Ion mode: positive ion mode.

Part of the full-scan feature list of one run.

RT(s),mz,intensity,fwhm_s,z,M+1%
1027,416.301,5.3e1,8,-,-
1027,991.814,5.3e1,4,-,-
1027,655.540,1.4e2,7,-,-
1027,429.306,1.2e2,8,-,-
1027,695.563,9.1e1,5,-,-
1027,726.614,8.3e1,3,-,-
1027,570.585,6.3e1,8,-,-
1028,584.484,1.6e2,8,-,-
1028,682.584,1.2e2,3,-,-
1028,644.498,1.1e2,6,-,-
1028,380.315,1.0e2,11,-,-
1028,920.702,8.8e1,7,-,-
1028,616.566,1.6e2,4,-,-
1028,394.329,1.1e2,9,-,-
1028,704.680,7.6e1,6,-,-
1028,723.606,7.2e1,7,-,-
1028,612.168,5.6e1,4,-,-
1028,368.299,5.5e1,10,-,-
1028,1033.877,5.3e1,3,-,-
1029,558.468,1.6e2,21,-,-
1029,273.163,1.1e2,24,-,-
1029,701.584,1.1e2,6,-,-
1029,665.556,1.0e2,7,-,-
1029,583.587,8.9e1,11,-,-
1029,369.307,7.4e1,14,-,-
1029,789.612,4.9e1,4,-,-
1029,993.821,4.3e1,4,-,-
1029,437.372,1.7e2,54,-,-
1029,660.616,1.4e2,3,-,-
1029,425.369,1.1e2,10,-,-
1029,474.373,1.0e2,2,-,-
1029,920.718,8.8e1,14,-,-
1029,354.280,6.7e1,12,-,-
1029,768.660,6.6e1,8,-,-
1029,444.335,5.5e1,7,-,-
1030,539.518,1.3e2,10,-,-
1030,335.273,1.3e2,79,-,-
1030,650.643,1.2e2,4,-,-
1030,716.693,5.3e1,4,-,-
1030,631.536,1.7e2,6,-,-
1030,481.431,1.6e2,14,-,-
1030,415.295,1.5e2,32,-,-
1030,544.453,1.4e2,14,-,-
1030,525.416,1.1e2,6,-,-
1030,526.525,1.1e2,7,-,-
1030,709.584,9.9e1,4,-,-
1030,746.564,9.3e1,2,-,-
1030,680.692,6.7e1,9,-,-
1030,1053.902,5.2e1,6,-,-
1030,907.710,4.8e1,5,-,-
1031,696.600,1.2e2,9,-,-
1031,102.089,1.2e2,56,-,-
1031,486.382,9.4e1,10,-,-
1031,786.622,5.2e1,4,-,-
1031,648.620,1.7e2,5,-,-
1031,501.398,1.7e2,6,-,-
1031,700.586,1.6e2,4,-,-
1031,530.431,1.5e2,4,-,-
1031,641.524,1.4e2,6,-,-
1031,429.314,1.3e2,8,-,-
1031,424.361,1.2e2,5,-,-
1031,553.443,1.2e2,10,-,-
1031,697.583,1.2e2,6,-,-
1031,381.319,1.2e2,5,-,-
1031,745.584,7.5e1,5,-,-
1031,744.559,6.4e1,2,-,-
1031,906.718,6.0e1,6,-,-
1031,291.249,4.3e1,5,-,-
1032,642.542,1.6e2,3,-,-
1032,653.530,9.7e1,5,-,-
1032,721.572,8.7e1,4,-,-
1032,921.726,8.0e1,8,-,-
1032,569.583,5.9e1,11,-,-
1032,402.288,5.7e1,7,-,-
1032,1007.842,5.0e1,4,-,-
1032,659.540,1.7e2,14,-,-
1032,711.605,9.7e1,9,-,-
1032,472.370,7.4e1,12,-,-
1032,498.497,6.0e1,5,-,-
1033,510.479,1.6e2,17,-,-
1033,512.408,1.6e2,7,-,-
1033,726.624,1.0e2,5,-,-
1033,713.588,9.1e1,5,-,-
1033,367.302,8.1e1,7,-,-
1033,789.596,5.5e1,5,-,-
1033,1037.870,4.6e1,6,-,-
1033,640.564,1.6e2,5,-,-
1033,438.373,1.5e2,8,-,-
1033,635.581,1.5e2,4,-,-
1033,616.558,1.5e2,7,-,-
1033,409.347,7.7e1,7,-,-
1033,939.761,5.4e1,4,-,-
1034,518.439,1.6e2,25,-,-
1034,396.326,1.5e2,6,-,-
1034,568.465,1.4e2,4,-,-
1034,471.358,1.1e2,11,-,-
1034,667.547,1.1e2,5,-,-
1034,397.334,9.1e1,11,-,-
1034,313.230,7.9e1,10,-,-
1034,674.512,7.3e1,3,-,-
1034,981.818,4.9e1,6,-,-
1034,540.526,1.4e2,7,-,-
1034,611.520,1.4e2,3,-,-
1034,728.614,1.1e2,3,-,-
1034,539.425,1.0e2,5,-,-
1034,682.582,1.0e2,6,-,-
1034,746.554,9.2e1,4,-,-
1034,761.574,5.1e1,6,-,-
1034,986.825,4.7e1,4,-,-
1035,541.438,1.6e2,16,-,-
1035,657.548,1.4e2,8,-,-
1035,544.455,1.4e2,7,-,-
1035,478.411,1.3e2,11,-,-
1035,516.424,1.1e2,14,-,-
1035,553.529,1.1e2,5,-,-
1035,688.640,9.9e1,4,-,-
1035,704.680,6.7e1,3,-,-
1035,458.353,6.1e1,5,-,-
1035,438.376,1.6e2,59,-,-
1035,579.542,1.6e2,5,-,-
1035,740.623,7.8e1,6,-,-
1035,935.745,5.3e1,5,-,-
1035,923.758,4.4e1,5,-,-
1035,991.805,4.1e1,3,-,-
1036,650.624,1.7e2,3,-,-
1036,639.531,1.4e2,8,-,-
1036,698.589,1.2e2,5,-,-
1036,723.592,7.7e1,7,-,-
1036,782.672,6.0e1,7,-,-
1036,368.294,5.7e1,7,-,-
1036,749.545,5.6e1,5,-,-
1036,907.722,5.3e1,4,-,-
1037,686.584,1.5e2,4,-,-
1037,525.499,1.4e2,7,-,-
1037,669.556,1.2e2,18,-,-
1037,450.381,1.1e2,22,-,-
1037,554.441,9.1e1,4,-,-
1037,635.568,1.7e2,3,-,-
1037,631.535,1.6e2,8,-,-
1037,424.358,1.4e2,38,-,-
1037,671.559,1.3e2,12,-,-
1037,687.586,1.2e2,3,-,-
1037,726.615,1.1e2,2,-,-
1037,512.506,1.1e2,11,-,-
1037,832.234,5.4e1,5,-,-
1037,965.800,4.8e1,4,-,-
1038,654.585,1.4e2,6,-,-
1038,641.534,1.3e2,15,-,-
1038,381.314,1.1e2,4,-,-
1038,711.590,9.4e1,7,-,-
1038,460.356,9.1e1,4,-,-
1038,420.327,8.9e1,12,-,-
1038,582.471,8.8e1,6,-,-
1038,498.487,8.3e1,4,-,-
1038,427.392,6.1e1,5,-,-
1038,922.742,5.1e1,5,-,-
1038,452.392,1.5e2,21,-,-
1038,568.558,1.5e2,7,-,-
1038,613.517,1.4e2,4,-,-
1038,464.392,1.1e2,4,-,-
1038,664.665,9.0e1,4,-,-
1038,470.447,7.1e1,8,-,-
1038,418.314,6.3e1,5,-,-
1038,369.312,5.9e1,5,-,-
1038,444.335,5.3e1,4,-,-
1039,405.311,1.7e2,53,-,-
1039,532.449,1.5e2,6,-,-
1039,490.406,1.3e2,8,-,-
1039,674.632,1.3e2,8,-,-
1039,476.398,1.2e2,15,-,-
1039,672.627,1.0e2,6,-,-
1039,525.404,8.9e1,4,-,-
1039,681.559,7.4e1,7,-,-
1039,313.232,6.5e1,12,-,-
1039,597.613,6.1e1,5,-,-
1039,456.430,5.1e1,7,-,-
1039,1025.853,5.0e1,3,-,-
1039,702.543,1.2e2,3,-,-
1039,462.377,9.8e1,9,-,-
1039,704.658,9.0e1,3,-,-
1039,446.332,7.8e1,10,-,-
1039,739.598,6.3e1,4,-,-
1039,754.645,6.3e1,7,-,-
1039,426.377,5.5e1,9,-,-
1040,584.482,1.7e2,4,-,-
1040,605.546,1.7e2,4,-,-
1040,396.326,1.5e2,7,-,-
1040,667.560,9.5e1,3,-,-
1040,744.561,6.9e1,4,-,-
1040,666.680,6.5e1,5,-,-
1040,427.382,6.3e1,23,-,-
1040,745.588,5.3e1,5,-,-
1040,509.362,4.4e1,5,-,-
1040,633.559,1.6e2,6,-,-
1040,495.449,1.4e2,4,-,-
1040,629.530,1.4e2,3,-,-
1040,511.480,1.3e2,12,-,-
1040,394.328,9.8e1,7,-,-
1040,533.354,7.3e1,3,-,-
1040,769.593,5.1e1,3,-,-
